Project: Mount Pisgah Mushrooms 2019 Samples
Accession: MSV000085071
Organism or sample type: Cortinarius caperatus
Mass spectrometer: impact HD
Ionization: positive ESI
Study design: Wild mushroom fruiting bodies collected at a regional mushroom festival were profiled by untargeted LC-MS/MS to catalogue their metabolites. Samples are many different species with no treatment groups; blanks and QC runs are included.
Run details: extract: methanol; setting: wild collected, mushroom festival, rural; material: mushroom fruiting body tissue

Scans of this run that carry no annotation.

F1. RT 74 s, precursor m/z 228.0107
         m/z        I (%)
-------------------------
      70.034           31
      72.050           85
      84.051            3
      86.067           40
      87.074            3
      88.924            3
     116.045           97
     117.046            6
     120.055            3
     122.034            6
     131.968            4
     132.075            3
     136.051            3
     155.991            4
     159.967           86
     166.030            3
     168.026            6
     170.075            3
     187.964          100
     208.115            8
     211.070            6
     212.999           12

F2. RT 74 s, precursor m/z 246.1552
         m/z        I (%)
-------------------------
      83.018            5
      84.052            4
      84.999          100
      86.031            3
      86.068           18
     109.039            9
     111.065            4
     118.039            3
     119.060            3
     120.054           10
     129.077            4
     139.064            3
     142.028            4
     144.056            4
     144.079           13
     146.041            5
     156.118            3
     160.019            3
     162.036            3
     187.078            8
     211.079            3
     246.155           16

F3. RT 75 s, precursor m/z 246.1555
         m/z        I (%)
-------------------------
      69.037            3
      70.033            3
      83.018            3
      84.050           11
      84.999          100
      86.068           12
      87.069            3
      91.027            2
     103.028            3
     109.037            4
     109.996            3
     120.056            5
     121.005            4
     129.079            3
     144.055            2
     144.079           10
     146.035            4
     162.036            3
     166.067            2
     187.077            6
     199.065            4
     246.155            6

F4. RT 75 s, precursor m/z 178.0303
         m/z        I (%)
-------------------------
      77.009            4
      84.049            2
      91.025            3
      97.037            2
     103.026            7
     104.023            4
     105.007           51
     106.014            2
     108.021            4
     130.041            3
     132.020           49
     133.005            3
     133.026            4
     134.040            2
     136.016            7
     148.994            2
     150.031            2
     152.993            2
     160.018           43
     161.023            5
     178.030          100

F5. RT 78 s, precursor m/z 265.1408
         m/z        I (%)
-------------------------
      84.052            3
      86.068            3
      93.041            2
     103.027           13
     110.043            4
     120.055          100
     121.057            6
     136.037            3
     159.968            3
     174.035            2
     187.965           10
     212.995            2
     231.009            2

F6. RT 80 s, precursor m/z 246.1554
         m/z        I (%)
-------------------------
      83.018            2
      84.051            6
      84.999          100
      86.001            4
      86.067           25
     110.048            2
     120.056            2
     129.058            2
     129.078            3
     144.056            2
     144.078           11
     187.077            6
     246.154            6

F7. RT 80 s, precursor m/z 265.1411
         m/z        I (%)
-------------------------
      70.033           11
      86.030            2
      86.068            4
     103.027           15
     110.043            3
     120.055          100
     121.058            9
     129.079            2
     133.007            2
     136.042            3
     137.036            2
     146.044            2
     150.034            3
     159.964            2
     187.966            9

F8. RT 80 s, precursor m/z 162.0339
         m/z        I (%)
-------------------------
      89.009           16
      91.025            6
      92.019           10
      94.039            5
     105.010            8
     107.046            7
     115.030           11
     116.024           67
     117.031           11
     120.018           13
     120.046            5
     133.065            6
     143.050           13
     144.022           71
     144.058           28
     145.062            5
     162.034          100

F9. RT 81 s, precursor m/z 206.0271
         m/z        I (%)
-------------------------
     104.023            2
     105.007           24
     132.020           23
     133.004            4
     160.018           56
     161.022            2
     178.030          100
     179.034            6
     206.028            2

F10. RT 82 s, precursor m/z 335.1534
         m/z        I (%)
-------------------------
      72.050            4
      73.973            7
      84.015            4
      84.051            5
      86.067            6
      88.010            6
     110.044            9
     114.029            7
     119.986          100
     120.055            6
     129.078            6
     131.986            7
     136.051            8
     145.074            5
     146.005            5
     146.037           12
     148.020            6
     159.053            4
     174.035            6
     175.982           17
     188.051           13
     243.009            9

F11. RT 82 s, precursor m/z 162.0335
         m/z        I (%)
-------------------------
      89.011           18
     105.005            6
     116.024           54
     117.038            6
     120.020            4
     133.060            5
     143.048            4
     144.021           32
     144.058            5
     162.034          100

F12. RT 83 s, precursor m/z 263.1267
         m/z        I (%)
-------------------------
      70.033           11
      84.014            3
      84.052            3
      86.067            9
      91.026            2
      93.042            2
     102.028            4
     103.027           15
     104.027            5
     118.039            3
     120.056          100
     121.059            2
     129.077            3
     133.077            2
     143.004            2
     157.952            2
     159.967            7
     170.040            2
     187.963           11
     188.054            3
     231.008            5

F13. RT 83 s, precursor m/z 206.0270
         m/z        I (%)
-------------------------
     105.007           18
     118.040            3
     121.039            3
     132.020           20
     132.058            2
     133.007            2
     160.018           52
     160.091            3
     161.018            4
     178.030          100
     179.034            4
     187.103            5
     206.027            3

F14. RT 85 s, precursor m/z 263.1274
         m/z        I (%)
-------------------------
      70.034            9
      85.978            3
      86.067           10
      91.026            3
     103.026           10
     104.027            5
     109.039            3
     110.042            3
     120.056          100
     121.057            5
     129.079            3
     136.052            5
     146.037            4
     150.036            3
     155.988            3
     157.950            5
     159.967            8
     170.040            4
     187.964           14
     212.997            3
     228.995            4
     231.009            4

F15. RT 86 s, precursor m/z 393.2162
         m/z        I (%)
-------------------------
      84.051            8
      86.067            8
     150.069           74
     154.065            9
     164.086           18
     180.082           19
     182.098           22
     198.095           29
     210.095           19
     212.111           20
     216.106           90
     217.109            9
     230.123           60
     258.121            9
     263.163            9
     307.153           15
     309.170          100
     310.172           15
     339.181           20
     355.178           14
     357.193           21
     375.205            8

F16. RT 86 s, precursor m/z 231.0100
         m/z        I (%)
-------------------------
     116.043            2
     131.970            2
     155.990            3
     159.967           62
     160.969            4
     161.963            4
     187.964          100
     188.967            4
     189.961            6
     212.998            9
     231.010           30

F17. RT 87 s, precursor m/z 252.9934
         m/z        I (%)
-------------------------
      72.050            9
      84.052           20
      86.068           11
      91.027           10
     103.028           10
     110.045           70
     112.061           10
     118.008           14
     119.059           13
     120.054           15
     123.030           21
     129.078           12
     146.073           11
     156.057           16
     195.039           27
     206.010           87
     207.016           11
     209.053           36
     211.068            9
     221.035           15
     225.994           10
     252.993          100

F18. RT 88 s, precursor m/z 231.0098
         m/z        I (%)
-------------------------
      86.067            2
      88.925            2
     155.990            5
     159.967           68
     160.968            4
     161.963            7
     187.964          100
     188.967            7
     189.961            6
     212.998           11
     231.009           33

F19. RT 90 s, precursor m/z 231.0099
         m/z        I (%)
-------------------------
     155.989            3
     159.967           67
     161.963            5
     187.964          100
     188.966            6
     189.961            6
     212.998           14
     231.010           31

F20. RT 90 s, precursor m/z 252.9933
         m/z        I (%)
-------------------------
      82.023            6
      84.052           22
      86.067           17
      93.042            7
     103.028            6
     110.045           24
     120.053            7
     129.077           17
     154.043            7
     156.058            8
     164.056            7
     165.118            7
     195.039           27
     195.094           11
     206.009          100
     207.015           17
     207.988            7
     208.115            6
     209.052           17
     221.034           27
     227.101           10
     252.993           59

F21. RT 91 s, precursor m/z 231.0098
         m/z        I (%)
-------------------------
     129.079            2
     131.970            2
     155.990            6
     159.967           66
     160.970            3
     161.964            5
     187.964          100
     188.967            5
     189.961            5
     212.998           11
     231.010           29

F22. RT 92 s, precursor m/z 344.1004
         m/z        I (%)
-------------------------
      86.067            6
     114.029            4
     184.966            4
     197.020            4
     212.997           72
     214.001            9
     214.993            6
     240.995            2
     242.002            2
     256.991           23
     257.027           20
     257.994            2
     258.029            3
     258.988            3
     285.024          100
     286.025           10
     287.019            8
     344.099           11

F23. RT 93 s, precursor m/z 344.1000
         m/z        I (%)
-------------------------
      86.067            4
     114.030            3
     184.964            2
     197.020            6
     212.998           76
     213.999            8
     214.994            6
     242.002            3
     256.991           22
     257.027           23
     258.030            4
     258.987            2
     259.024            2
     285.023          100
     286.026            9
     287.019            9
     344.100            9

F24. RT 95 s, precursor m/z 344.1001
         m/z        I (%)
-------------------------
      86.067            3
     114.029            5
     184.965            2
     197.020            5
     212.998           79
     214.000            9
     214.994            6
     228.994            2
     240.995            3
     242.003            4
     256.991           22
     257.027           22
     258.030            3
     259.025            3
     285.024          100
     286.026           10
     287.021            9
     344.099           12

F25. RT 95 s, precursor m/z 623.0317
         m/z        I (%)
-------------------------
     289.929            6
     331.944           11
     333.942            4
     351.951           10
     393.206            5
     393.963           18
     413.968           12
     415.966           11
     455.984           15
     457.978            4
     475.990           19
     477.986           31
     540.003           89
     541.006            8
     558.015           31
     623.032          100

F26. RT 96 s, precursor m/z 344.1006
         m/z        I (%)
-------------------------
      86.067            4
     114.029            4
     184.965            2
     197.020            4
     212.998           73
     214.001            8
     214.996            6
     240.993            3
     242.003            3
     256.991           23
     257.027           22
     257.993            3
     258.029            3
     259.025            3
     285.023          100
     286.027           10
     287.022            8
     344.099           11

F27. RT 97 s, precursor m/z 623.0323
         m/z        I (%)
-------------------------
     331.945           10
     351.950            5
     393.204            6
     393.963           16
     413.969           10
     415.968           11
     455.984           15
     457.978            6
     475.992           16
     477.983           23
     478.986            6
     540.003           83
     541.007            8
     558.015           30
     623.031          100

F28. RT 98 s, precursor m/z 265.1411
         m/z        I (%)
-------------------------
      72.050           12
      84.999            4
     103.027           11
     120.055          100
     121.059            6
     166.065            5
     187.964            2

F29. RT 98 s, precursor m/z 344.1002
         m/z        I (%)
-------------------------
      86.067            6
     114.029            3
     184.965            3
     197.019            5
     212.998           79
     214.001            9
     214.995            6
     228.992            2
     240.995            4
     242.001            3
     256.991           22
     257.027           25
     257.991            3
     258.032            2
     285.024          100
     286.027           13
     287.020           10
     344.101           10

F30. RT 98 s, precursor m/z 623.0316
         m/z        I (%)
-------------------------
     289.931            5
     329.949            4
     331.943           11
     351.953            6
     393.204            5
     393.964           15
     413.973           12
     415.967           12
     455.984           15
     457.979            4
     475.990           20
     477.986           30
     540.004           92
     541.008            9
     558.015           34
     623.033          100
